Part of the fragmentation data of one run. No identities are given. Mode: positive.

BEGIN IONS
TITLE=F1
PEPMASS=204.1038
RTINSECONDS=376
84.9975 45
88.0079 69
90.0235 50
98.0658 449
102.0260 129
116.0408 49
158.0939 999
END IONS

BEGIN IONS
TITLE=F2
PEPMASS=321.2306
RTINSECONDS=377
95.0562 66
109.0359 109
123.0535 499
124.0561 58
135.0542 114
135.0917 59
179.1214 999
180.1249 106
265.1643 323
321.2300 354
END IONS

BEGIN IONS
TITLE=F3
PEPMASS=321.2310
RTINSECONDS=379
107.0562 72
109.0368 88
123.0532 716
135.0547 129
179.1220 999
180.1243 110
265.1651 408
266.1669 61
303.2201 57
321.2309 415
END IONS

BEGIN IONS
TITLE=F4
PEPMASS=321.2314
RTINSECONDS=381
95.0563 53
109.0363 189
123.0533 579
124.0571 59
135.0549 94
137.0709 48
179.1218 999
180.1254 120
265.1657 287
321.2306 305
END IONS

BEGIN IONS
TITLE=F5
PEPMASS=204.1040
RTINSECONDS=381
88.0089 63
98.0669 480
116.0405 51
158.0939 999
159.0988 61
END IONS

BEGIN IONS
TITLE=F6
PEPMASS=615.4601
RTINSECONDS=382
115.0587 52
319.2133 277
320.2177 59
321.2272 56
335.2129 59
352.2904 47
597.4482 333
598.4595 118
613.4433 59
615.4606 999
END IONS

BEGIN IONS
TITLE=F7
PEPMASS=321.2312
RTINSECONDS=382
109.0357 160
123.0535 911
124.0576 98
135.0547 221
137.0696 78
179.1218 999
180.1262 117
265.1642 560
266.1672 111
321.2311 513
END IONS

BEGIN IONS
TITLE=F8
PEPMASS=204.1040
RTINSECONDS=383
69.0375 77
84.9961 53
88.0082 76
98.0668 521
101.0654 70
102.0258 144
116.0427 130
144.0772 58
158.0943 999
159.0981 61
END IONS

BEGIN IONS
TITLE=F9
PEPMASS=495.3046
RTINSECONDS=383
95.0548 34
109.0714 40
140.0425 28
186.0835 26
337.2629 44
355.2144 404
356.2174 101
435.4475 34
493.3268 30
495.3037 999
END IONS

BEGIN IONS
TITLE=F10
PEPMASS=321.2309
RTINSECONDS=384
95.0554 53
109.0361 112
123.0534 430
135.0542 77
179.1221 999
180.1251 107
265.1652 261
303.2202 43
321.2305 246
END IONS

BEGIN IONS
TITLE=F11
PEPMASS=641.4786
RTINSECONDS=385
179.1221 87
265.1640 88
319.2147 302
320.2180 57
321.2305 999
322.2345 259
641.4783 42
END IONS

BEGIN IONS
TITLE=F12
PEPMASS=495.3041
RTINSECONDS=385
121.0720 33
263.2216 32
337.2640 65
355.2146 635
356.2191 161
357.2246 44
435.4493 74
492.3737 49
493.3132 27
495.3027 999
END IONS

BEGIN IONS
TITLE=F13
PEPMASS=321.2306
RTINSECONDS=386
109.0357 94
123.0535 595
124.0567 61
135.0550 75
179.1214 999
180.1259 130
265.1652 437
266.1678 64
303.2195 42
321.2304 359
END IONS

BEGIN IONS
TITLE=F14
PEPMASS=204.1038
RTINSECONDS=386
84.9974 48
88.0065 67
90.0229 45
98.0664 666
102.0252 230
116.0417 52
158.0937 999
159.0960 65
END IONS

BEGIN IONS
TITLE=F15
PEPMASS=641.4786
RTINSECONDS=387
179.1208 71
265.1646 63
319.2154 173
320.2182 40
321.2304 999
322.2343 220
END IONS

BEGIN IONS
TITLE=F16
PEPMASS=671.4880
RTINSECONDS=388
109.0740 13
185.0753 13
319.2141 48
321.2303 15
349.2245 13
375.2427 32
575.5031 52
576.5037 38
669.4578 21
671.4868 999
END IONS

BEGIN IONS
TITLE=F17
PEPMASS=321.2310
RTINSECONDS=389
109.0363 89
123.0536 999
124.0573 69
135.0548 131
137.0707 95
179.1222 212
265.1649 806
266.1687 130
303.2187 73
321.2306 513
END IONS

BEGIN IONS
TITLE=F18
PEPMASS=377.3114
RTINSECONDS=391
107.0571 73
149.1086 99
157.0776 999
158.0822 119
159.0930 524
171.0943 76
249.1497 93
250.1542 102
375.2943 158
377.3110 679
END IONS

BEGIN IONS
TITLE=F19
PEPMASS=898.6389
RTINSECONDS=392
202.1387 42
300.1235 999
301.1268 138
898.6357 110
END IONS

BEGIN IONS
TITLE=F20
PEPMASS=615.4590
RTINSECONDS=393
317.1954 62
319.2103 55
321.2323 37
335.2083 370
336.2133 84
337.2252 40
599.4647 84
612.5385 39
613.4442 101
615.4600 999
END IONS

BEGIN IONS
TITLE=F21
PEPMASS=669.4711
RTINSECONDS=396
319.2150 260
320.2173 50
341.1981 999
342.2014 222
349.2248 45
351.2444 94
373.2262 600
374.2296 145
667.4545 139
669.4683 243
END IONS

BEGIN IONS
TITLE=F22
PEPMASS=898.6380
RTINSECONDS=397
300.1234 999
301.1262 160
898.6382 109
END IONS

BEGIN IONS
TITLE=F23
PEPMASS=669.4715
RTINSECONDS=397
319.2139 301
320.2171 65
341.1985 999
342.2019 215
349.2248 59
351.2430 85
373.2257 603
374.2296 149
669.4710 111
END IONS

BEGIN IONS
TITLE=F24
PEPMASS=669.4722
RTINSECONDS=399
319.2136 336
320.2179 84
341.1980 999
342.2008 178
351.2433 81
373.2260 679
374.2303 133
575.4996 59
667.4565 139
669.4720 108
END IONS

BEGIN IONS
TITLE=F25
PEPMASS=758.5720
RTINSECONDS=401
184.0524 999
185.0558 55
573.4862 77
575.5013 152
576.5067 54
599.5007 126
600.5042 50
758.5720 74
END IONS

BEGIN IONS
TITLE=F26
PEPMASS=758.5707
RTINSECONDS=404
184.0522 999
185.0566 57
573.4880 50
575.5016 156
576.5037 54
599.5015 100
600.5056 40
758.5713 43
END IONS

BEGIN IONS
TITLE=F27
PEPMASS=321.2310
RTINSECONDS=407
109.0355 68
123.0538 204
135.0547 44
179.1217 999
180.1254 108
265.1650 87
321.2303 195
END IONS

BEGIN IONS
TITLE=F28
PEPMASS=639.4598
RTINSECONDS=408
179.1218 52
301.2008 99
319.2126 999
320.2158 199
321.2307 402
322.2354 85
343.2140 592
344.2168 115
END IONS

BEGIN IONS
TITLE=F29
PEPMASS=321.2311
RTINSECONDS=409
109.0359 83
123.0533 364
135.0544 57
179.1217 999
180.1254 112
265.1653 256
321.2307 306
END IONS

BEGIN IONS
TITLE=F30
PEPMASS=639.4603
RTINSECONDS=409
301.2011 132
319.2127 999
320.2164 182
321.2303 323
322.2334 76
343.2141 672
344.2172 153
END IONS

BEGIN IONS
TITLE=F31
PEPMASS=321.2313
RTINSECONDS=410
95.0545 47
109.0355 117
123.0529 680
135.0542 100
179.1214 999
180.1247 109
265.1650 450
266.1677 54
303.2181 49
321.2309 366
END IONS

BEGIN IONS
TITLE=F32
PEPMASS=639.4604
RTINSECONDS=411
301.2012 130
319.2127 999
320.2160 189
321.2300 209
322.2343 51
343.2142 352
344.2169 89
END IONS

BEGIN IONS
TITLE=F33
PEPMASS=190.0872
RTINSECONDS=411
82.0338 75
84.0489 928
85.0544 68
105.0389 55
142.0624 122
144.0761 999
145.0825 108
147.0626 72
160.0634 63
172.0695 61
END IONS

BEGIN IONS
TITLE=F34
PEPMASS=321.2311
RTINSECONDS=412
95.0547 52
109.0364 115
123.0535 616
124.0567 54
135.0549 88
179.1217 999
180.1254 115
265.1650 351
266.1677 47
321.2310 337
END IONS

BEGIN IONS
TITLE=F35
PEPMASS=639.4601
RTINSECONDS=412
301.2009 67
319.2128 999
320.2165 217
321.2295 171
322.2343 41
343.2141 287
344.2166 75
END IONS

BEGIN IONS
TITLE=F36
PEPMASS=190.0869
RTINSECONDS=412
67.0202 42
82.0325 67
84.0493 999
85.0524 40
105.0385 46
142.0604 64
144.0769 898
145.0788 121
149.0588 50
END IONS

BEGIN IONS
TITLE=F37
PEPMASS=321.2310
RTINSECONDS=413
109.0359 87
123.0533 353
135.0547 64
179.1216 999
180.1250 114
265.1649 178
321.2306 222
END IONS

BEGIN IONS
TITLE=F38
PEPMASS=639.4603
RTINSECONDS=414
301.2018 61
317.1971 127
319.2129 999
320.2162 215
321.2307 192
322.2329 40
343.2141 225
344.2168 46
END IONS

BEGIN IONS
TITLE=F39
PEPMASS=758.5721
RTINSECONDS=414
184.0526 999
185.0558 66
575.5020 182
576.5062 61
597.4850 42
599.5024 103
600.5063 41
758.5728 45
END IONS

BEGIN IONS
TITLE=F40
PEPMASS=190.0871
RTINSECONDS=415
72.0495 45
84.0489 999
100.0467 44
142.0604 125
144.0772 710
145.0804 71
146.0584 43
148.0616 77
END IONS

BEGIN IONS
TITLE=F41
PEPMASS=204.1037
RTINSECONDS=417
98.0661 536
102.0247 147
116.0427 117
122.0471 44
158.0940 999
159.0979 101
188.0191 49
END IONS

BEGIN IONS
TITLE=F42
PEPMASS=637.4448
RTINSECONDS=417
317.1972 999
318.2010 207
319.2125 171
321.2313 97
343.2148 130
END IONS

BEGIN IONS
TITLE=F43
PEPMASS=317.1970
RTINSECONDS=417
95.0556 47
109.0374 78
123.0538 333
135.0551 75
179.1221 999
265.1662 172
303.2189 41
END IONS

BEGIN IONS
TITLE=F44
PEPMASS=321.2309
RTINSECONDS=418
109.0359 88
123.0535 361
135.0550 66
179.1217 999
180.1246 113
265.1646 196
321.2309 249
END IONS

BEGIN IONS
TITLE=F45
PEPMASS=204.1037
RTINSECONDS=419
69.0376 53
70.0289 55
88.0072 57
98.0655 447
102.0261 118
116.0438 89
116.0792 51
158.0941 999
159.0978 70
188.0179 42
END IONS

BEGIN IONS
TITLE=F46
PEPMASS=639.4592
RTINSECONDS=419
179.1216 50
301.2024 68
317.1970 897
318.2007 180
319.2123 999
320.2156 191
321.2304 534
322.2329 131
343.2137 749
344.2176 184
END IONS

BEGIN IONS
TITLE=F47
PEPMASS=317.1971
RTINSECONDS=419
95.0563 45
109.0366 112
123.0541 426
135.0549 111
179.1217 999
193.1380 42
265.1644 206
303.2189 54
END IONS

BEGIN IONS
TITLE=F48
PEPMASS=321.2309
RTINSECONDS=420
109.0361 105
123.0530 423
135.0542 75
137.0710 54
179.1217 999
180.1238 111
193.1375 43
265.1648 290
303.2195 45
321.2299 301
END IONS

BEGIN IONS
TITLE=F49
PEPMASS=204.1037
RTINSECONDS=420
88.0073 67
98.0657 309
102.0261 73
116.0423 89
158.0943 999
159.0979 79
END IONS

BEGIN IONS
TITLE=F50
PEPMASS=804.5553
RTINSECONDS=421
86.0648 106
146.9574 879
599.5031 261
600.5087 123
621.4837 897
622.4884 439
745.4819 683
746.4841 280
747.4923 123
804.5567 999
END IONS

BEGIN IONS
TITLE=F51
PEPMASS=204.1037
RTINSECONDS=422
84.9977 43
88.0055 40
98.0663 396
102.0247 137
158.0947 999
159.0964 91
END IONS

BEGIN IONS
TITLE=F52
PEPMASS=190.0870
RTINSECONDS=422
70.0313 53
82.0318 50
84.0488 999
102.0629 54
105.0411 57
130.0395 48
142.0615 101
144.0775 929
149.0539 43
END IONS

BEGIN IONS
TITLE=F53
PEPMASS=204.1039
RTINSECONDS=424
69.0350 44
84.9959 49
88.0082 82
98.0660 486
102.0252 140
116.0422 79
158.0939 999
159.0977 73
188.0189 70
END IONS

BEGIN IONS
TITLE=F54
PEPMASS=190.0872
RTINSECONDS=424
67.0188 61
82.0344 72
84.0486 999
85.0520 75
105.0401 53
106.0350 43
142.0615 124
144.0777 897
145.0822 81
150.0820 48
END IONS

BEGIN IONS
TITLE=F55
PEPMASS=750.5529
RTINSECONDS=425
321.2292 6
750.5526 999
END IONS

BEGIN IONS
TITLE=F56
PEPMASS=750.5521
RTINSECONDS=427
321.2321 9
750.5524 999
END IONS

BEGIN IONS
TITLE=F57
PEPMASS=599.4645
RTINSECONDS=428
105.0411 85
122.0692 92
124.0614 45
317.1983 40
319.2134 999
320.2168 174
599.4642 762
END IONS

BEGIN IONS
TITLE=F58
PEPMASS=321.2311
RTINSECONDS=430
109.0357 108
119.0582 45
123.0532 585
135.0540 59
179.1218 999
180.1245 145
265.1657 320
266.1681 48
303.2190 46
321.2301 350
END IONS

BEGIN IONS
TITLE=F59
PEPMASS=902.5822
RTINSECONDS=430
188.0710 58
220.0190 94
263.2202 46
300.1238 181
301.1253 46
305.9677 56
599.5029 999
600.5070 434
601.5104 95
818.5373 65
END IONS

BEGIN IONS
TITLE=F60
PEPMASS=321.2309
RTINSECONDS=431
109.0365 46
123.0535 348
135.0536 82
179.1220 999
180.1241 115
265.1641 169
303.2173 52
321.2310 284
END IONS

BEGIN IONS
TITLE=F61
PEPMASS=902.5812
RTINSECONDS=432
188.0708 60
220.0188 66
263.2219 48
300.1239 151
304.0672 49
305.9676 71
599.5023 999
600.5051 467
601.5123 98
818.5374 42
END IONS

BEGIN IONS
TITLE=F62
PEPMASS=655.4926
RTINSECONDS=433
264.2543 36
282.2650 67
300.2767 26
303.2193 24
319.2131 29
333.2301 19
375.2424 25
638.6100 57
639.6108 18
655.4914 999
END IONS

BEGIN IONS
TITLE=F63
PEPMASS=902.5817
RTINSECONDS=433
188.0721 55
220.0200 75
263.2219 56
300.1243 216
301.1259 67
304.0677 50
305.9687 78
599.5031 999
600.5067 480
601.5109 115
END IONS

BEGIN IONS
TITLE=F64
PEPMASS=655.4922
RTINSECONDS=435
264.2534 102
282.2651 234
300.2774 93
303.2193 190
319.2130 76
337.2631 56
638.6124 139
639.6113 58
653.4764 103
655.4917 999
END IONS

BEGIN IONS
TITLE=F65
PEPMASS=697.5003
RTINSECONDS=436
343.2139 882
344.2193 226
377.2570 999
378.2610 276
575.5004 340
597.4861 516
598.4905 224
599.5001 365
679.4933 165
697.5042 529
END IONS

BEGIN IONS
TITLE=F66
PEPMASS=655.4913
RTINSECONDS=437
264.2544 141
282.2657 309
300.2775 136
333.2305 118
343.2175 63
620.5986 77
638.6079 310
639.6113 94
653.4762 999
655.4913 387
END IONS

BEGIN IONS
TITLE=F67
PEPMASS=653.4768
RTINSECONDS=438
264.2539 107
282.2662 245
300.2787 109
317.1970 80
333.2278 133
343.2146 73
373.2278 65
638.6094 191
639.6114 74
653.4757 999
END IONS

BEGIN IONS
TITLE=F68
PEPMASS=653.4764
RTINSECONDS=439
264.2523 234
282.2655 490
300.2774 264
317.1973 203
333.2290 730
335.2474 151
343.2139 381
620.6006 145
638.6089 490
653.4774 999
END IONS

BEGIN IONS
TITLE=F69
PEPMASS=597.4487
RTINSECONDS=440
163.1251 34
303.2144 52
309.1628 35
317.1964 530
318.2023 120
319.2077 79
320.2118 42
321.2284 78
322.2383 37
597.4468 999
END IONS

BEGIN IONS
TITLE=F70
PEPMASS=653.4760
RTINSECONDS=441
264.2528 152
282.2652 332
300.2757 158
319.2124 111
333.2285 444
334.2287 88
335.2448 111
343.2138 269
638.6087 211
653.4766 999
END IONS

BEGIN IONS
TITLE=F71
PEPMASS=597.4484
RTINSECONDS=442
123.0123 52
161.1078 57
301.2005 66
317.1960 661
318.1993 117
319.2076 138
321.2285 489
322.2358 65
429.3278 77
597.4479 999
END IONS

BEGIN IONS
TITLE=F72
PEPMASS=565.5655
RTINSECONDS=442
281.2820 256
282.2661 981
283.2685 248
299.2922 268
309.3144 164
310.2995 999
311.2991 220
327.3253 204
328.3281 81
565.5618 133
END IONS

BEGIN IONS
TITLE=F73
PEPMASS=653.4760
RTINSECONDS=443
282.2665 387
300.2760 169
317.1978 230
319.2126 258
333.2285 637
335.2477 185
343.2125 385
357.2307 215
638.6071 247
653.4740 999
END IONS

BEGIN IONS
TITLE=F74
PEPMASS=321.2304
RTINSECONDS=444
93.0381 58
109.0364 162
123.0529 560
124.0569 44
135.0549 126
179.1212 999
180.1253 119
193.1386 43
265.1647 324
321.2292 358
END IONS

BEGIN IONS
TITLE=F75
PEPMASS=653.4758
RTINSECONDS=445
282.2650 123
319.2123 296
333.2287 999
334.2329 263
335.2468 217
341.1971 99
343.2139 449
344.2184 130
357.2315 176
653.4744 130
END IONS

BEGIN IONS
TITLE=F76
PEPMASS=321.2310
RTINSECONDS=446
95.0555 53
109.0342 61
123.0527 540
124.0573 47
135.0543 89
137.0703 47
179.1219 999
180.1256 130
265.1643 251
321.2316 295
END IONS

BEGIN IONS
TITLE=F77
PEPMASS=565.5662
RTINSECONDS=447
281.2786 186
282.2663 999
283.2683 235
299.2919 224
309.3159 210
310.3004 947
311.3004 106
327.3242 246
563.3797 69
565.5669 76
END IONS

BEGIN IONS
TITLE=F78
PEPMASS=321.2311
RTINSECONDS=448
109.0350 112
123.0540 420
124.0564 66
135.0558 84
147.0928 53
179.1212 999
180.1260 204
265.1645 308
303.2176 44
321.2309 265
END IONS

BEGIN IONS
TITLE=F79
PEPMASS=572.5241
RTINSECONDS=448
252.2546 109
264.2543 546
265.2376 163
272.2441 108
282.2646 999
283.2667 208
300.2775 389
536.5022 225
554.5096 578
555.5132 249
END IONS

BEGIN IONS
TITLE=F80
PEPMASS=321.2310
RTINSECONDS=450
107.0540 66
109.0359 77
123.0531 551
135.0555 89
179.1221 999
180.1255 169
193.1372 89
265.1653 427
303.2164 72
321.2310 369
END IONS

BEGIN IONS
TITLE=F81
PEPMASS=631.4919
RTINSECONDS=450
209.0984 45
319.2104 87
347.2102 60
349.2253 147
375.2425 56
615.4955 42
629.4019 69
629.4777 512
629.5508 92
631.4921 999
END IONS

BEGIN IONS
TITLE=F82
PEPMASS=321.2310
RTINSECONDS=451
91.0219 43
109.0359 125
123.0538 390
135.0541 98
149.0727 54
179.1214 999
180.1254 86
265.1663 190
319.1530 57
321.2305 277
END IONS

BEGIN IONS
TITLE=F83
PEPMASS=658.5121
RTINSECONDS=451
319.2135 96
655.4910 999
656.4944 465
658.5103 379
END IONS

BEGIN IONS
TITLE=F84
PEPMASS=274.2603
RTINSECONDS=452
102.0636 71
106.0572 179
205.0793 87
217.0883 68
230.1244 140
231.1124 63
233.1200 69
254.2334 132
256.2512 179
274.2592 999
END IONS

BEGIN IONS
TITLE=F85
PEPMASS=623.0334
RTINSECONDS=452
365.3089 110
393.9629 135
413.9671 137
415.9633 101
455.9798 157
475.9931 172
477.9871 299
540.0030 748
558.0139 282
623.0317 999
END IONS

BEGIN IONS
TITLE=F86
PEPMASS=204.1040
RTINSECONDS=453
88.0075 68
98.0664 471
102.0248 113
116.0425 88
135.9984 47
158.0942 999
159.0955 57
188.0208 83
END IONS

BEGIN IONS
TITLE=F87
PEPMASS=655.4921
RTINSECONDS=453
319.2124 60
320.2155 10
321.2282 9
333.2284 25
335.2454 13
339.2763 12
343.2105 10
373.2274 7
375.2431 28
655.4915 999
END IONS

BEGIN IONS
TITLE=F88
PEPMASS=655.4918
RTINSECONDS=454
319.2125 76
320.2160 13
333.2307 14
335.2468 7
337.2657 20
341.1994 7
343.2151 14
375.2418 39
376.2457 10
655.4910 999
END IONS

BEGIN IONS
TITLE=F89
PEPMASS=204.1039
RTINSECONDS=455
69.0359 83
84.9968 57
85.0542 61
88.0081 43
98.0658 514
102.0250 84
116.0421 92
157.0548 44
158.0934 999
END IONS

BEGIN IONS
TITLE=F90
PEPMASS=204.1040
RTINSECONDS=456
84.9958 58
88.0090 101
98.0666 444
102.0255 102
116.0451 75
133.9492 42
158.0944 999
188.0214 89
END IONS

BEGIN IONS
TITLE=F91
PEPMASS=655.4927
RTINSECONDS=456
317.1976 52
319.2130 135
320.2188 26
321.2265 15
335.2477 29
337.2668 33
339.2752 13
373.2267 21
375.2421 88
655.4919 999
END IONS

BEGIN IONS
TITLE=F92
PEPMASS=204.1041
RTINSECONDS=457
84.9955 69
88.0064 45
98.0662 482
102.0255 55
116.0452 90
133.9519 47
158.0944 999
159.0671 57
159.0979 53
188.0226 75
END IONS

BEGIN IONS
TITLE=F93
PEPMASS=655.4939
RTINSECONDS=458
317.1983 92
319.2127 116
321.2271 53
333.2295 56
335.2526 67
373.2247 61
588.4962 54
589.5021 90
653.3848 49
655.4932 999
END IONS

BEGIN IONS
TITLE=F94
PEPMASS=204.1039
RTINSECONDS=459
84.9968 68
88.0069 109
98.0660 424
102.0252 197
116.0440 60
158.0943 999
159.0992 72
188.0199 76
END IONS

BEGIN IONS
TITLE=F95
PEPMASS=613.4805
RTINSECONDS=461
282.2643 74
299.2939 42
310.2980 52
319.2127 373
320.2208 64
333.2293 205
334.2343 39
565.5661 48
611.4652 76
613.4797 999
END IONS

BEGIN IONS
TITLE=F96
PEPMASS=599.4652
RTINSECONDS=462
105.0395 86
163.1250 58
282.2614 95
317.1996 274
319.2126 124
322.2297 60
343.2144 79
596.5068 59
597.3255 117
599.4658 999
END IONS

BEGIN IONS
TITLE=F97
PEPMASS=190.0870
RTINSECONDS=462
82.0336 125
84.0488 999
85.0525 107
87.0476 97
88.0118 72
105.0395 107
142.0626 103
144.0769 980
145.0807 153
148.0632 104
END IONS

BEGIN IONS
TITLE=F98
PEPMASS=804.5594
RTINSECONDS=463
86.0649 177
132.0758 145
146.9576 811
575.5044 200
599.5042 266
621.4855 909
622.4852 427
745.4828 739
746.4836 300
804.5548 999
END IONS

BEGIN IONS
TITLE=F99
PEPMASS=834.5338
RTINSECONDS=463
120.9382 66
138.0276 90
217.9999 56
236.0128 999
237.0159 63
599.5093 96
621.4858 91
719.4600 72
831.5952 50
834.5330 144
END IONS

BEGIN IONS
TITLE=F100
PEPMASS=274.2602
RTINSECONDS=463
88.0426 83
91.0213 43
106.0589 134
142.0609 36
191.0630 86
205.0826 44
230.2323 33
256.2450 188
274.2610 999
END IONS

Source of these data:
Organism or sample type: Aspropaxillus giganteus
MS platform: impact HD
Setting: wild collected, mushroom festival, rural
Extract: methanol
Material: mushroom fruiting body tissue
Dataset: Mount Pisgah Mushrooms 2019 Samples
Tags: Mushrooms, Mount Pisgah
